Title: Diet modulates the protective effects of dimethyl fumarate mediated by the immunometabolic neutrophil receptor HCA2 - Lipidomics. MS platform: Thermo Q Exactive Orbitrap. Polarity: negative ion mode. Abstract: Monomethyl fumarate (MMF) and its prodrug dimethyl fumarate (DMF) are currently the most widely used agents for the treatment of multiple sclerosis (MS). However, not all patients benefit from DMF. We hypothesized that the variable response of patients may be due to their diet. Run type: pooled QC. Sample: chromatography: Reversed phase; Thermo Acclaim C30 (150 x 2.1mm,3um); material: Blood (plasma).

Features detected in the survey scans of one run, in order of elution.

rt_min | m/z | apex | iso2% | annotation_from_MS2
8.42 | 1450.132 | 3.4e6 | 44 |
8.42 | 815.556 | 2.9e6 | - |
8.42 | 2360.684 | 2.9e6 | 27 |
8.42 | 1724.106 | 2.8e6 | 63 |
8.42 | 864.576 | 2.8e6 | 17 | PC 38:6, C46H80NO8P [M+CH3COO]-
8.42 | 1621.113 | 2.8e6 | 48 |
8.42 | 2358.677 | 2.4e6 | - |
8.42 | 814.561 | 2.3e6 | - |
8.42 | 829.568 | 2.3e6 | - |
8.42 | 2256.688 | 1.9e6 | 41 |
8.42 | 2427.666 | 1.8e6 | - |
8.42 | 2461.669 | 1.7e6 | - |
8.42 | 2464.681 | 1.2e6 | - |
8.42 | 840.533 | 1.1e6 | 40 |
8.42 | 761.585 | 9.8e5 | - |
8.47 | 747.567 | 1.1e8 | 12 |
8.47 | 687.545 | 4.0e7 | 10 |
8.47 | 714.554 | 1.7e6 | - | C40H77NO9 [M-H]-
8.53 | 816.556 | 3.8e6 | 13 |
8.53 | 1682.137 | 2.7e6 | 65 |
8.53 | 690.509 | 2.5e6 | 7 |
8.53 | 1579.143 | 1.6e6 | 50 |
8.53 | 1750.120 | 9.4e5 | 42 |
8.60 | 876.577 | 4.2e7 | 16 | PC 40:7, C48H82NO8P [M+HCOO]-
8.60 | 750.530 | 1.1e7 | 11 | PC 30:0, C38H76NO8P [M+HCOO]-
8.60 | 796.514 | 8.9e6 | - |
8.60 | 944.564 | 2.2e6 | 14 | C50H84NNaO12P-
8.66 | 782.639 | 3.1e7 | 13 |
8.66 | 722.617 | 7.8e6 | 12 |
8.66 | 753.542 | 3.5e6 | - |
8.66 | 1398.811 | 2.5e6 | - |
8.66 | 850.623 | 2.2e6 | - |
8.66 | 781.632 | 1.4e6 | - |
8.66 | 885.548 | 1.2e6 | - |
8.71 | 776.546 | 5.4e7 | 12 |
8.71 | 716.524 | 9.8e6 | 11 |
8.71 | 822.530 | 6.7e6 | - |
8.71 | 871.535 | 4.1e6 | - | PI 37:4, C46H81O13P [M-H]-
8.71 | 844.533 | 2.5e6 | - |
8.71 | 836.582 | 1.6e6 | - |
8.77 | 1558.104 | 7.0e6 | - |
8.77 | 773.582 | 2.9e6 | 16 | SM 36:2;O2, C41H81N2O6P [M+HCOO]-
8.77 | 2339.656 | 1.4e6 | - |
8.77 | 1410.064 | 1.4e6 | - |
8.77 | 627.500 | 1.3e6 | - |
8.77 | 1564.199 | 1.1e6 | 38 |
8.77 | 902.592 | 1.1e6 | - |
8.77 | 1626.093 | 1.1e6 | - |
8.82 | 826.561 | 5.6e8 | 15 |
8.82 | 766.539 | 6.4e7 | 13 |
8.82 | 1608.120 | 5.4e7 | 52 |
8.82 | 762.508 | 1.3e7 | 12 | PE 38:6, C43H74NO8P [M-H]-
8.82 | 2389.671 | 8.4e6 | - |
8.82 | 894.548 | 7.8e6 | 17 |
8.82 | 840.575 | 5.9e6 | - |
8.82 | 1676.108 | 4.4e6 | 49 |
8.82 | 816.532 | 1.8e6 | 45 |
8.82 | 2459.664 | 1.7e6 | - |
8.82 | 2457.657 | 1.4e6 | - |
8.82 | 767.486 | 1.1e6 | - |
8.82 | 1632.114 | 9.4e5 | - |
8.88 | 740.547 | 3.9e7 | - |
8.88 | 772.514 | 3.3e6 | - |
8.88 | 2415.685 | 2.7e6 | - |
8.88 | 1524.113 | 1.6e6 | - |
8.88 | 2366.678 | 1.3e6 | - |
8.94 | 852.576 | 1.4e8 | 16 |
8.94 | 1634.135 | 1.6e7 | 55 |
8.94 | 792.556 | 1.1e7 | 14 |
8.94 | 698.558 | 5.4e6 | - | C40H76NO8-
8.94 | 1660.152 | 3.7e6 | - |
8.94 | 920.564 | 3.3e6 | - | C48H84NNaO12P-
8.94 | 788.524 | 2.9e6 | - | PE 40:7, C45H76NO8P [M-H]-
8.94 | 739.540 | 2.4e6 | - |
8.94 | 1702.124 | 2.1e6 | 61 |
8.94 | 2442.703 | 1.6e6 | - |
8.94 | 866.591 | 1.4e6 | - | PC 38:5, C46H82NO8P [M+CH3COO]-
9.00 | 1584.120 | 1.6e7 | - |
9.00 | 1611.134 | 1.5e7 | - |
9.00 | 2367.685 | 3.4e6 | 97 |
9.00 | 849.612 | 2.3e6 | - |
9.00 | 1652.112 | 1.2e6 | - |
9.00 | 1679.122 | 1.1e6 | - |
9.00 | 1498.105 | 1.1e6 | - |
9.05 | 802.562 | 8.2e8 | 14 |
9.05 | 742.540 | 1.2e8 | 11 |
9.05 | 2341.672 | 2.5e6 | - |
9.10 | 1560.121 | 1.1e8 | 46 |
9.10 | 2317.672 | 1.9e7 | 99 |
9.10 | 816.576 | 8.0e6 | 14 | PC 34:2, C42H80NO8P [M+CH3COO]-
9.10 | 870.548 | 7.7e6 | 15 |
9.10 | 802.640 | 5.5e6 | - |
9.10 | 804.521 | 5.4e6 | - |
9.10 | 1628.107 | 4.3e6 | 54 |
9.10 | 802.624 | 2.3e6 | - |
9.10 | 802.662 | 1.8e6 | - |
9.10 | 749.582 | 1.8e6 | - | SM 34:0;O2, C39H81N2O6P [M+HCOO]-
9.10 | 743.488 | 1.7e6 | - | C40H72O10P-
9.10 | 2385.662 | 1.4e6 | - |
9.10 | 1574.135 | 1.2e6 | - |
